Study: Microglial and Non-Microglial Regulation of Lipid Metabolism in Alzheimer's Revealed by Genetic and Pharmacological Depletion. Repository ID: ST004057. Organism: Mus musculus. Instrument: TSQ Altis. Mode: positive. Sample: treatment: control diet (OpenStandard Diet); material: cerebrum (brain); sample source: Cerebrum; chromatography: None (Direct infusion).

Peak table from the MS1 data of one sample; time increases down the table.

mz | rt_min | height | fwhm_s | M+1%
735.5 | 5.81 | 7.9e4 | 13 | -
878.8 | 5.81 | 7.7e4 | 3 | -
677.2 | 5.81 | 6.8e4 | 14 | -
856.6 | 5.81 | 6.3e4 | 21 | -
676.1 | 5.81 | 5.5e4 | 14 | -
979.5 | 5.81 | 5.2e4 | 10 | -
978.6 | 5.81 | 4.7e4 | 7 | -
871.5 | 5.81 | 4.2e4 | 8 | -
684.2 | 5.81 | 3.8e4 | 10 | -
662.1 | 5.81 | 3.7e4 | 7 | -
882.9 | 5.81 | 3.6e4 | 7 | -
909.6 | 5.81 | 3.4e4 | 12 | -
609.5 | 5.81 | 3.4e4 | 6 | -
876.5 | 5.81 | 3.2e4 | 23 | -
951.3 | 5.81 | 2.2e4 | 6 | -
723.1 | 5.82 | 6.5e4 | 9 | -
609.0 | 5.82 | 6.1e4 | 15 | -
825.9 | 5.82 | 5.6e4 | 6 | -
653.8 | 5.82 | 5.4e4 | 13 | -
899.6 | 5.82 | 5.3e4 | 18 | -
605.9 | 5.82 | 5.2e4 | 6 | -
625.2 | 5.82 | 5.2e4 | 9 | -
900.3 | 5.82 | 4.9e4 | 4 | -
907.2 | 5.82 | 4.1e4 | 9 | 73
634.9 | 5.82 | 3.9e4 | 17 | -
698.1 | 5.82 | 3.4e4 | 10 | -
607.7 | 5.82 | 2.9e4 | 11 | -
991.9 | 5.82 | 1.3e4 | 6 | -
811.8 | 5.84 | 7.9e4 | 4 | -
641.5 | 5.84 | 7.5e4 | 5 | -
855.6 | 5.84 | 6.7e4 | 18 | -
725.0 | 5.84 | 6.2e4 | 8 | -
629.5 | 5.84 | 6.1e4 | 6 | 62
661.5 | 5.84 | 5.3e4 | 25 | -
605.4 | 5.84 | 5.2e4 | 14 | -
827.8 | 5.84 | 4.8e4 | 25 | -
709.0 | 5.84 | 4.6e4 | 8 | -
894.8 | 5.84 | 4.5e4 | 7 | -
686.6 | 5.84 | 4.1e4 | 10 | -
655.7 | 5.84 | 4.1e4 | 14 | -
613.5 | 5.84 | 4.0e4 | 5 | -
953.0 | 5.84 | 3.5e4 | 12 | -
968.2 | 5.84 | 3.2e4 | 10 | -
952.1 | 5.84 | 3.1e4 | 10 | -
966.4 | 5.84 | 2.6e4 | 10 | -
861.7 | 5.85 | 6.4e4 | 16 | -
863.8 | 5.85 | 4.3e4 | 10 | -
867.4 | 5.85 | 3.9e4 | 15 | -
837.0 | 5.85 | 3.5e4 | 6 | -
922.7 | 5.85 | 3.4e4 | 2 | -
890.5 | 5.85 | 3.0e4 | 10 | 59
911.6 | 5.85 | 2.9e4 | 20 | -
972.2 | 5.85 | 2.7e4 | 8 | -
944.2 | 5.85 | 2.6e4 | 10 | -
746.6 | 5.86 | 7.9e4 | 20 | -
773.9 | 5.86 | 7.4e4 | 6 | -
934.7 | 5.86 | 5.6e4 | 6 | -
937.0 | 5.86 | 5.5e4 | 4 | -
925.1 | 5.86 | 4.3e4 | 18 | -
877.0 | 5.86 | 4.2e4 | 5 | -
685.7 | 5.86 | 3.9e4 | 7 | -
853.5 | 5.86 | 3.7e4 | 13 | -
957.2 | 5.86 | 3.1e4 | 30 | -
947.8 | 5.86 | 2.9e4 | 6 | -
810.9 | 5.88 | 7.0e4 | 12 | -
720.2 | 5.88 | 6.2e4 | 8 | -
974.1 | 5.88 | 5.8e4 | 6 | -
611.4 | 5.88 | 5.3e4 | 19 | -
628.0 | 5.88 | 4.3e4 | 13 | -
869.7 | 5.88 | 4.0e4 | 10 | -
934.2 | 5.88 | 3.9e4 | 13 | -
929.5 | 5.88 | 3.7e4 | 24 | -
961.6 | 5.88 | 3.1e4 | 10 | 71
910.8 | 5.88 | 2.6e4 | 9 | -
994.2 | 5.88 | 2.1e4 | 19 | -
647.5 | 5.89 | 6.1e4 | 18 | -
917.5 | 5.89 | 5.7e4 | 3 | -
687.2 | 5.89 | 5.2e4 | 5 | -
684.0 | 5.89 | 4.1e4 | 4 | -
688.5 | 5.89 | 3.7e4 | 23 | -
882.9 | 5.89 | 3.4e4 | 11 | -
921.0 | 5.89 | 3.0e4 | 9 | -
744.4 | 5.91 | 5.8e4 | 17 | -
926.3 | 5.91 | 3.7e4 | 8 | 85
875.5 | 5.91 | 3.6e4 | 6 | -
989.8 | 5.91 | 3.3e4 | 9 | -
928.5 | 5.91 | 3.3e4 | 5 | -
602.5 | 5.91 | 3.0e4 | 4 | -
878.1 | 5.91 | 2.8e4 | 6 | -
623.5 | 5.91 | 2.5e4 | 5 | -
961.1 | 5.91 | 2.4e4 | 6 | -
705.1 | 5.92 | 6.5e4 | 5 | -
878.5 | 5.92 | 6.1e4 | 7 | -
915.7 | 5.92 | 5.6e4 | 7 | -
629.0 | 5.92 | 5.4e4 | 8 | -
868.2 | 5.92 | 4.2e4 | 8 | -
721.7 | 5.92 | 4.1e4 | 11 | -
870.7 | 5.92 | 3.7e4 | 8 | -
676.6 | 5.92 | 3.5e4 | 10 | -
969.1 | 5.92 | 3.4e4 | 10 | -
945.1 | 5.92 | 3.2e4 | 9 | -
667.4 | 5.92 | 3.0e4 | 6 | -
900.5 | 5.92 | 2.6e4 | 5 | -
964.3 | 5.92 | 2.5e4 | 5 | -
984.6 | 5.93 | 7.6e4 | 4 | -
733.0 | 5.93 | 5.3e4 | 16 | 51
678.3 | 5.93 | 4.8e4 | 5 | -
904.2 | 5.93 | 3.4e4 | 6 | -
905.7 | 5.93 | 3.2e4 | 15 | -
908.4 | 5.93 | 3.2e4 | 19 | -
937.6 | 5.95 | 5.7e4 | 8 | 54
936.4 | 5.95 | 5.5e4 | 5 | -
703.5 | 5.95 | 4.9e4 | 8 | -
835.4 | 5.95 | 4.9e4 | 17 | -
653.4 | 5.95 | 4.7e4 | 23 | -
888.7 | 5.95 | 3.4e4 | 15 | -
642.9 | 5.95 | 3.3e4 | 10 | -
642.1 | 5.95 | 3.0e4 | 14 | -
915.0 | 5.95 | 2.9e4 | 6 | -
880.1 | 5.95 | 2.7e4 | 8 | -
994.7 | 5.95 | 2.5e4 | 18 | -
633.1 | 5.96 | 3.7e4 | 7 | -
656.8 | 5.96 | 3.7e4 | 11 | -
906.7 | 5.96 | 3.5e4 | 10 | 55
637.1 | 5.96 | 3.5e4 | 3 | -
988.8 | 5.96 | 3.3e4 | 21 | -
851.5 | 5.96 | 3.1e4 | 14 | -
861.1 | 5.96 | 3.1e4 | 18 | -
987.7 | 5.96 | 2.6e4 | 10 | -
972.7 | 5.96 | 2.5e4 | 11 | -
933.6 | 5.96 | 2.4e4 | 16 | -
962.0 | 5.96 | 1.8e4 | 4 | -
706.8 | 5.97 | 8.0e4 | 3 | -
745.4 | 5.97 | 7.6e4 | 5 | -
704.6 | 5.97 | 7.5e4 | 10 | -
884.2 | 5.97 | 4.2e4 | 6 | -
651.2 | 5.97 | 3.4e4 | 17 | -
947.4 | 5.97 | 3.1e4 | 7 | -
998.2 | 5.97 | 3.0e4 | 4 | -
611.0 | 5.97 | 2.9e4 | 14 | -
960.0 | 5.97 | 2.4e4 | 8 | -
963.2 | 5.97 | 2.2e4 | 14 | -
612.4 | 5.99 | 7.2e4 | 4 | -
667.0 | 5.99 | 6.6e4 | 3 | -
757.9 | 5.99 | 6.5e4 | 11 | -
666.4 | 5.99 | 6.1e4 | 6 | -
854.6 | 5.99 | 4.8e4 | 13 | -
668.8 | 5.99 | 4.4e4 | 5 | -
837.1 | 5.99 | 3.5e4 | 14 | -
619.1 | 5.99 | 3.4e4 | 16 | -
903.4 | 5.99 | 3.3e4 | 11 | -
938.7 | 5.99 | 3.0e4 | 10 | -
671.3 | 5.99 | 2.7e4 | 8 | -
701.9 | 5.99 | 2.6e4 | 6 | -
865.4 | 5.99 | 2.6e4 | 7 | -
923.9 | 5.99 | 2.3e4 | 9 | -
721.3 | 6.00 | 6.2e4 | 4 | -
634.3 | 6.00 | 5.1e4 | 8 | -
974.6 | 6.00 | 4.4e4 | 6 | 55
930.5 | 6.00 | 4.4e4 | 12 | -
828.8 | 6.00 | 4.3e4 | 7 | -
652.4 | 6.00 | 3.9e4 | 6 | -
821.1 | 6.00 | 3.8e4 | 5 | -
899.3 | 6.00 | 3.6e4 | 4 | -
922.3 | 6.00 | 3.6e4 | 6 | -
645.9 | 6.00 | 3.6e4 | 10 | -
944.6 | 6.00 | 3.1e4 | 22 | -
920.5 | 6.00 | 3.1e4 | 9 | -
611.7 | 6.00 | 3.1e4 | 15 | -
906.3 | 6.00 | 3.1e4 | 6 | -
997.2 | 6.00 | 2.1e4 | 14 | -
778.1 | 6.01 | 6.9e4 | 3 | -
981.5 | 6.01 | 6.8e4 | 6 | -
777.0 | 6.01 | 6.5e4 | 19 | -
898.0 | 6.01 | 5.9e4 | 5 | -
893.8 | 6.01 | 5.5e4 | 13 | -
862.1 | 6.01 | 4.5e4 | 9 | 85
632.0 | 6.01 | 4.5e4 | 9 | -
980.1 | 6.01 | 4.1e4 | 6 | -
831.3 | 6.01 | 4.0e4 | 4 | -
951.8 | 6.01 | 3.9e4 | 5 | -
979.4 | 6.01 | 3.7e4 | 7 | -
654.2 | 6.01 | 3.7e4 | 7 | -
970.5 | 6.01 | 3.2e4 | 13 | -
867.7 | 6.01 | 3.0e4 | 11 | -
665.9 | 6.01 | 2.9e4 | 10 | -
871.3 | 6.01 | 2.8e4 | 14 | -
859.6 | 6.03 | 7.7e4 | 6 | -
689.3 | 6.03 | 7.6e4 | 3 | -
690.6 | 6.03 | 6.4e4 | 6 | -
862.5 | 6.03 | 5.0e4 | 9 | 76
772.1 | 6.03 | 4.5e4 | 14 | -
669.7 | 6.03 | 4.1e4 | 8 | 67
630.2 | 6.03 | 3.9e4 | 6 | -
641.2 | 6.03 | 3.7e4 | 10 | -
888.1 | 6.03 | 3.7e4 | 4 | -
622.4 | 6.03 | 3.5e4 | 11 | -
857.7 | 6.03 | 3.4e4 | 14 | -
627.0 | 6.03 | 3.4e4 | 7 | -
858.2 | 6.03 | 3.2e4 | 6 | -
716.1 | 6.03 | 3.2e4 | 14 | -
886.8 | 6.03 | 3.2e4 | 8 | -
990.5 | 6.03 | 3.1e4 | 10 | -
664.8 | 6.03 | 2.7e4 | 14 | -
968.1 | 6.03 | 2.6e4 | 10 | -
602.6 | 6.04 | 7.7e4 | 3 | -
823.7 | 6.04 | 6.5e4 | 6 | -
877.6 | 6.04 | 5.9e4 | 15 | -
785.4 | 6.04 | 5.3e4 | 11 | -
879.2 | 6.04 | 4.9e4 | 4 | -
881.2 | 6.04 | 4.7e4 | 6 | -
701.1 | 6.04 | 4.5e4 | 6 | -
638.2 | 6.04 | 3.6e4 | 5 | -
618.1 | 6.04 | 3.5e4 | 15 | -
973.6 | 6.04 | 2.5e4 | 10 | -
950.9 | 6.04 | 2.3e4 | 8 | -
913.0 | 6.05 | 7.8e4 | 4 | -
973.2 | 6.05 | 4.8e4 | 6 | -
629.0 | 6.05 | 4.3e4 | 5 | -
650.6 | 6.05 | 3.6e4 | 10 | -
901.5 | 6.05 | 2.9e4 | 10 | -
964.0 | 6.05 | 2.7e4 | 6 | -
987.1 | 6.05 | 2.6e4 | 13 | -
942.3 | 6.05 | 2.3e4 | 14 | -
657.7 | 6.05 | 2.3e4 | 10 | -
979.7 | 6.05 | 2.3e4 | 12 | -
962.3 | 6.05 | 2.1e4 | 6 | -
676.2 | 6.07 | 7.4e4 | 6 | -
893.1 | 6.07 | 4.2e4 | 10 | -
709.0 | 6.07 | 3.5e4 | 4 | -
902.6 | 6.07 | 3.5e4 | 4 | -
936.8 | 6.07 | 3.4e4 | 10 | -
648.6 | 6.07 | 3.1e4 | 8 | -
610.5 | 6.07 | 3.0e4 | 9 | -
623.5 | 6.07 | 2.9e4 | 9 | -
843.7 | 6.08 | 5.2e4 | 3 | -
884.9 | 6.08 | 4.3e4 | 4 | 60
846.9 | 6.08 | 3.5e4 | 6 | -
823.0 | 6.08 | 3.4e4 | 10 | -
889.7 | 6.08 | 3.0e4 | 6 | -
867.1 | 6.08 | 3.0e4 | 9 | -
904.5 | 6.08 | 2.9e4 | 10 | -
820.1 | 6.08 | 2.8e4 | 8 | -
977.6 | 6.08 | 2.3e4 | 14 | -
658.2 | 6.08 | 2.1e4 | 10 | -
608.5 | 6.08 | 1.9e4 | 9 | -
601.6 | 6.09 | 7.3e4 | 6 | -
953.6 | 6.09 | 7.0e4 | 3 | -
706.8 | 6.09 | 6.9e4 | 3 | -
725.0 | 6.09 | 6.0e4 | 7 | -
831.6 | 6.09 | 5.3e4 | 4 | -
764.2 | 6.09 | 5.1e4 | 5 | -
753.1 | 6.09 | 4.1e4 | 8 | -
902.1 | 6.09 | 3.9e4 | 10 | -
601.0 | 6.09 | 3.7e4 | 7 | -
667.4 | 6.09 | 3.5e4 | 6 | -
654.8 | 6.09 | 3.4e4 | 6 | -
892.4 | 6.09 | 3.3e4 | 9 | -
643.0 | 6.09 | 3.0e4 | 6 | -
878.0 | 6.09 | 2.9e4 | 12 | -
917.4 | 6.09 | 2.9e4 | 8 | -
911.1 | 6.09 | 2.8e4 | 17 | -
990.2 | 6.09 | 2.0e4 | 9 | -
952.1 | 6.09 | 1.7e4 | 7 | -
620.2 | 6.11 | 6.2e4 | 4 | -
787.2 | 6.11 | 5.5e4 | 8 | -
662.4 | 6.11 | 5.0e4 | 8 | -
660.6 | 6.11 | 4.3e4 | 5 | -
731.1 | 6.11 | 4.3e4 | 12 | -
613.3 | 6.11 | 3.7e4 | 9 | -
717.6 | 6.11 | 3.2e4 | 10 | -
993.7 | 6.11 | 3.0e4 | 9 | -
877.2 | 6.11 | 2.7e4 | 10 | -
975.4 | 6.11 | 1.6e4 | 12 | -
984.6 | 6.12 | 6.7e4 | 4 | 79
811.8 | 6.12 | 6.7e4 | 7 | -
698.0 | 6.12 | 5.5e4 | 7 | 61
748.0 | 6.12 | 4.6e4 | 7 | -
928.8 | 6.12 | 4.5e4 | 11 | -
988.5 | 6.12 | 3.8e4 | 6 | -
853.1 | 6.12 | 3.6e4 | 8 | -
634.9 | 6.12 | 3.6e4 | 6 | 56
931.2 | 6.12 | 3.6e4 | 6 | -
832.0 | 6.12 | 3.6e4 | 8 | -
983.0 | 6.12 | 2.8e4 | 5 | -
676.4 | 6.12 | 2.6e4 | 8 | -
703.1 | 6.12 | 2.2e4 | 11 | -
863.8 | 6.12 | 1.9e4 | 9 | -
872.4 | 6.13 | 8.1e4 | 5 | 48
939.0 | 6.13 | 7.3e4 | 5 | 69
679.1 | 6.13 | 6.7e4 | 6 | -
655.6 | 6.13 | 6.6e4 | 3 | -
871.7 | 6.13 | 5.5e4 | 5 | -
653.9 | 6.13 | 4.5e4 | 6 | -
763.0 | 6.13 | 4.4e4 | 6 | -
929.9 | 6.13 | 4.2e4 | 5 | -
663.6 | 6.13 | 3.8e4 | 5 | -
937.7 | 6.13 | 3.7e4 | 9 | -
621.6 | 6.13 | 3.4e4 | 11 | -
664.4 | 6.13 | 3.3e4 | 4 | -
658.6 | 6.13 | 3.2e4 | 10 | -
878.8 | 6.13 | 3.2e4 | 6 | -
718.0 | 6.13 | 3.0e4 | 7 | -
935.5 | 6.13 | 2.9e4 | 6 | -
652.0 | 6.13 | 2.9e4 | 10 | -
928.1 | 6.13 | 2.2e4 | 7 | -
890.2 | 6.15 | 7.9e4 | 4 | -
626.6 | 6.15 | 7.0e4 | 5 | -
889.2 | 6.15 | 6.2e4 | 3 | -
721.4 | 6.15 | 5.4e4 | 8 | -
627.3 | 6.15 | 5.2e4 | 5 | -
625.8 | 6.15 | 4.6e4 | 6 | -
887.3 | 6.15 | 4.0e4 | 8 | -
899.1 | 6.15 | 3.6e4 | 5 | -
745.3 | 6.15 | 3.2e4 | 5 | -
960.4 | 6.15 | 3.0e4 | 12 | -
659.7 | 6.15 | 2.8e4 | 6 | -
857.4 | 6.15 | 2.7e4 | 8 | -
972.2 | 6.15 | 2.3e4 | 5 | -
825.3 | 6.15 | 2.2e4 | 13 | -
922.4 | 6.15 | 1.7e4 | 6 | -
965.6 | 6.15 | 1.7e4 | 4 | -
627.8 | 6.16 | 6.1e4 | 6 | -
630.4 | 6.16 | 5.9e4 | 3 | -
822.0 | 6.16 | 5.5e4 | 4 | -
807.3 | 6.16 | 5.3e4 | 7 | 79
854.6 | 6.16 | 4.8e4 | 4 | 69
875.5 | 6.16 | 4.7e4 | 2 | -
876.9 | 6.16 | 4.3e4 | 6 | -
949.0 | 6.16 | 2.8e4 | 18 | 51
731.9 | 6.16 | 2.6e4 | 15 | -
847.8 | 6.16 | 2.6e4 | 10 | -
610.0 | 6.16 | 2.6e4 | 9 | -
708.5 | 6.16 | 2.6e4 | 4 | -
868.0 | 6.16 | 2.3e4 | 10 | -
805.8 | 6.17 | 7.0e4 | 3 | -
722.0 | 6.17 | 6.2e4 | 5 | -
827.1 | 6.17 | 5.1e4 | 7 | -
638.1 | 6.17 | 3.8e4 | 6 | 60
974.8 | 6.17 | 3.2e4 | 9 | -
629.7 | 6.17 | 3.0e4 | 7 | -
976.3 | 6.17 | 3.0e4 | 9 | 69
707.9 | 6.17 | 2.9e4 | 6 | -
671.3 | 6.17 | 2.9e4 | 6 | -
953.1 | 6.17 | 2.6e4 | 4 | -
993.4 | 6.17 | 2.0e4 | 7 | -
659.1 | 6.17 | 1.8e4 | 8 | -
617.8 | 6.17 | 1.6e4 | 10 | -
962.7 | 6.17 | 1.5e4 | 3 | -
924.1 | 6.17 | 1.4e4 | 9 | -
999.4 | 6.19 | 6.0e4 | 3 | -
858.3 | 6.19 | 5.6e4 | 6 | 68
859.7 | 6.19 | 5.1e4 | 3 | -
863.5 | 6.19 | 4.9e4 | 5 | -
864.5 | 6.19 | 4.6e4 | 4 | -
687.6 | 6.19 | 4.3e4 | 7 | -
686.9 | 6.19 | 4.3e4 | 5 | -
844.3 | 6.19 | 3.4e4 | 5 | -
836.6 | 6.19 | 3.1e4 | 5 | -
821.2 | 6.19 | 3.0e4 | 6 | -
943.3 | 6.19 | 2.9e4 | 12 | -
677.2 | 6.19 | 2.8e4 | 6 | -
620.8 | 6.19 | 2.6e4 | 14 | -
624.0 | 6.19 | 2.4e4 | 6 | -
649.0 | 6.19 | 2.3e4 | 6 | -
600.3 | 6.20 | 7.5e4 | 3 | -
938.5 | 6.20 | 7.0e4 | 4 | 75
744.8 | 6.20 | 6.9e4 | 3 | -
744.0 | 6.20 | 6.8e4 | 4 | -
669.4 | 6.20 | 6.7e4 | 3 | -
749.5 | 6.20 | 6.5e4 | 8 | -
601.3 | 6.20 | 6.4e4 | 3 | -
940.8 | 6.20 | 6.3e4 | 5 | -
801.9 | 6.20 | 5.5e4 | 4 | -
668.7 | 6.20 | 5.2e4 | 4 | -
739.3 | 6.20 | 4.8e4 | 7 | -
937.2 | 6.20 | 4.2e4 | 7 | -
668.0 | 6.20 | 3.9e4 | 5 | -
646.4 | 6.20 | 3.5e4 | 4 | -
639.9 | 6.20 | 2.4e4 | 6 | -
631.7 | 6.20 | 2.2e4 | 6 | -
640.8 | 6.20 | 1.6e4 | 6 | -
609.0 | 6.20 | 1.6e4 | 6 | -
964.5 | 6.21 | 7.0e4 | 2 | -
759.3 | 6.21 | 3.1e4 | 10 | -
648.2 | 6.21 | 1.9e4 | 10 | -
885.1 | 6.23 | 1.7e4 | 3 | -
